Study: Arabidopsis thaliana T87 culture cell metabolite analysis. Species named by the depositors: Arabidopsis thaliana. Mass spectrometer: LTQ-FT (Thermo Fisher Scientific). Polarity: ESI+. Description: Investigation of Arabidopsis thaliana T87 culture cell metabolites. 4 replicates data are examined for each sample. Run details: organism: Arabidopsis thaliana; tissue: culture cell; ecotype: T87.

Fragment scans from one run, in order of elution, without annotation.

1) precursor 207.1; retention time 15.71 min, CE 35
strong (>30%): 133.0 151.1
medium (5-30%): 88.9 145.0
weak (<5%): 101.0 166.0

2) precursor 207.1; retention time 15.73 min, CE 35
strong (>30%): 133.1 145.1 151.0
medium (5-30%): 89.0
weak (<5%): 166.2

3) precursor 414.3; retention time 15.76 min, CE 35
strong (>30%): 249.1
medium (5-30%): 166.1 173.1
weak (<5%): 250.1

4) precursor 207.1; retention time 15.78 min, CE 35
strong (>30%): 133.1 145.1 151.1
medium (5-30%): 89.0

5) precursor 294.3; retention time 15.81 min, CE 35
strong (>30%): 249.1
medium (5-30%): 250.1

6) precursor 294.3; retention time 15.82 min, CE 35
strong (>30%): 249.1
medium (5-30%): 250.1
weak (<5%): 173.1

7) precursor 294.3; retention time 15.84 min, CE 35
strong (>30%): 249.0
medium (5-30%): 250.1
weak (<5%): 173.0

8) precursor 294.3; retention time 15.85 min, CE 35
strong (>30%): 249.0
medium (5-30%): 250.0

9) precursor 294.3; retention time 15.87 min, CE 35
strong (>30%): 249.1
medium (5-30%): 250.1
weak (<5%): 173.1

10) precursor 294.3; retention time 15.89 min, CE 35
strong (>30%): 249.1
medium (5-30%): 250.1
weak (<5%): 173.1

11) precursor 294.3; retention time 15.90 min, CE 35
strong (>30%): 249.1
medium (5-30%): 250.1
weak (<5%): 173.0

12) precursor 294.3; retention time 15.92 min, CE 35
strong (>30%): 249.0
medium (5-30%): 250.1

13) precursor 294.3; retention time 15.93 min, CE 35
strong (>30%): 249.0
medium (5-30%): 250.0
weak (<5%): 173.1

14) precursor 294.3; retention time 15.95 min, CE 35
strong (>30%): 249.1
medium (5-30%): 250.1
weak (<5%): 173.2

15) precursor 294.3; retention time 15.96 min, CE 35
strong (>30%): 249.0
medium (5-30%): 250.0
weak (<5%): 173.0

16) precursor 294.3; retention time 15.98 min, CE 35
strong (>30%): 249.1
medium (5-30%): 250.1
weak (<5%): 173.0

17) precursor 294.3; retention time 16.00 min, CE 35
strong (>30%): 249.1
medium (5-30%): 250.1
weak (<5%): 173.1

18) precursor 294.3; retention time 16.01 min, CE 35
strong (>30%): 249.0
medium (5-30%): 250.0
weak (<5%): 173.1

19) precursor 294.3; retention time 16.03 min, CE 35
strong (>30%): 249.0
medium (5-30%): 250.0
weak (<5%): 173.0

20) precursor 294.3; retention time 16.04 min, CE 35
strong (>30%): 249.1
medium (5-30%): 250.1

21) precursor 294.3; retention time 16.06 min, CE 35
strong (>30%): 249.0
medium (5-30%): 250.1
weak (<5%): 173.0

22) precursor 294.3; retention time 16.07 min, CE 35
strong (>30%): 249.0
medium (5-30%): 250.2
weak (<5%): 173.1

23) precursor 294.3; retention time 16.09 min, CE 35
strong (>30%): 249.0
medium (5-30%): 250.0
weak (<5%): 173.1

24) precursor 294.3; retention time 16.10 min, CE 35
strong (>30%): 249.0
medium (5-30%): 250.0
weak (<5%): 173.0

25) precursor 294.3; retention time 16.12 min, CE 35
strong (>30%): 249.1
medium (5-30%): 250.1
weak (<5%): 173.1

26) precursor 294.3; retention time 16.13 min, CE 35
strong (>30%): 249.0
medium (5-30%): 250.1
weak (<5%): 173.0

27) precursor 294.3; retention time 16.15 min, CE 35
strong (>30%): 249.0
medium (5-30%): 250.0
weak (<5%): 173.0

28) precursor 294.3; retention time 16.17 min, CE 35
strong (>30%): 249.0
medium (5-30%): 250.0
weak (<5%): 173.0

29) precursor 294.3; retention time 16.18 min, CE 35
strong (>30%): 249.0
medium (5-30%): 250.1
weak (<5%): 173.1

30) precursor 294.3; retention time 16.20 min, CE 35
strong (>30%): 249.0
medium (5-30%): 250.1
weak (<5%): 173.0

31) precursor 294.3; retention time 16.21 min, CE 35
strong (>30%): 249.1
medium (5-30%): 250.0
weak (<5%): 173.1

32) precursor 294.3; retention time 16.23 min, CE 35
strong (>30%): 249.1
medium (5-30%): 250.1
weak (<5%): 173.0

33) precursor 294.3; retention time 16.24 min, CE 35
strong (>30%): 249.1
medium (5-30%): 250.2
weak (<5%): 173.0

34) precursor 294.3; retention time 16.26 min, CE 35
strong (>30%): 249.1
medium (5-30%): 250.1
weak (<5%): 173.0

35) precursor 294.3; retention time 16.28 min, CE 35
strong (>30%): 249.0
medium (5-30%): 250.1
weak (<5%): 173.1

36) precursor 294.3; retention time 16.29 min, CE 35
strong (>30%): 249.0
medium (5-30%): 250.1

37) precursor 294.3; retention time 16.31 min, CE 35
strong (>30%): 249.0
medium (5-30%): 250.1
weak (<5%): 173.0

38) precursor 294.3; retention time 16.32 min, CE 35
strong (>30%): 249.0
medium (5-30%): 250.1
weak (<5%): 173.1

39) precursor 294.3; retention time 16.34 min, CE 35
strong (>30%): 249.1
medium (5-30%): 250.1
weak (<5%): 173.1

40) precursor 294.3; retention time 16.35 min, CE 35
strong (>30%): 249.1
medium (5-30%): 250.2
weak (<5%): 173.2

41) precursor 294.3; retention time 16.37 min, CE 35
strong (>30%): 249.1
medium (5-30%): 250.1
weak (<5%): 173.1

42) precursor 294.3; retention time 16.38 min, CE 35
strong (>30%): 249.0
medium (5-30%): 250.1
weak (<5%): 173.1

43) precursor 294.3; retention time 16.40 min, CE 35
strong (>30%): 249.0
medium (5-30%): 250.1
weak (<5%): 173.0

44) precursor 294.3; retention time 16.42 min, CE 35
strong (>30%): 249.0
medium (5-30%): 250.1
weak (<5%): 173.0

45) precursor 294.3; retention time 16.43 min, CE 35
strong (>30%): 249.1
medium (5-30%): 250.1
weak (<5%): 173.1

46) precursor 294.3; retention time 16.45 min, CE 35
strong (>30%): 249.0
medium (5-30%): 250.0
weak (<5%): 173.0

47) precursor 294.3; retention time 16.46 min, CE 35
strong (>30%): 249.0
medium (5-30%): 250.1
weak (<5%): 173.0

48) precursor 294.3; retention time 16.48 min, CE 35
strong (>30%): 249.0
medium (5-30%): 250.0
weak (<5%): 173.1

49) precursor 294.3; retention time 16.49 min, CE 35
strong (>30%): 249.1
medium (5-30%): 250.1
weak (<5%): 173.1

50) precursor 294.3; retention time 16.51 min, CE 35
strong (>30%): 249.1
medium (5-30%): 250.2
weak (<5%): 173.1

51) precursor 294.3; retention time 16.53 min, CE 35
strong (>30%): 249.0
medium (5-30%): 250.1
weak (<5%): 173.1

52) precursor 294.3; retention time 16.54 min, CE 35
strong (>30%): 249.1
medium (5-30%): 250.1
weak (<5%): 173.1

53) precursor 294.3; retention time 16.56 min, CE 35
strong (>30%): 249.1
medium (5-30%): 250.2
weak (<5%): 173.1

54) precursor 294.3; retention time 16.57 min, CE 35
strong (>30%): 249.1
medium (5-30%): 250.1
weak (<5%): 173.0

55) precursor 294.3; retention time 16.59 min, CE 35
strong (>30%): 249.0
medium (5-30%): 250.1
weak (<5%): 173.2

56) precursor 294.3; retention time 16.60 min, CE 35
strong (>30%): 249.0
medium (5-30%): 250.2
weak (<5%): 173.0

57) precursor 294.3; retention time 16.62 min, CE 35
strong (>30%): 249.0
medium (5-30%): 250.1
weak (<5%): 173.0

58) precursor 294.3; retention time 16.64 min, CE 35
strong (>30%): 249.0
medium (5-30%): 250.1
weak (<5%): 173.0

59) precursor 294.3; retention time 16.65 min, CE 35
strong (>30%): 249.1
medium (5-30%): 250.0
weak (<5%): 173.1

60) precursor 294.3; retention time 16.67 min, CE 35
strong (>30%): 249.1
medium (5-30%): 250.1
weak (<5%): 173.0

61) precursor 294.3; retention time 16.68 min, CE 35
strong (>30%): 249.0
medium (5-30%): 250.1

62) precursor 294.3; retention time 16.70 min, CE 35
strong (>30%): 249.1
medium (5-30%): 250.1
weak (<5%): 173.1

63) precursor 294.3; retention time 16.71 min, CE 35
strong (>30%): 249.1
medium (5-30%): 250.2
weak (<5%): 173.1
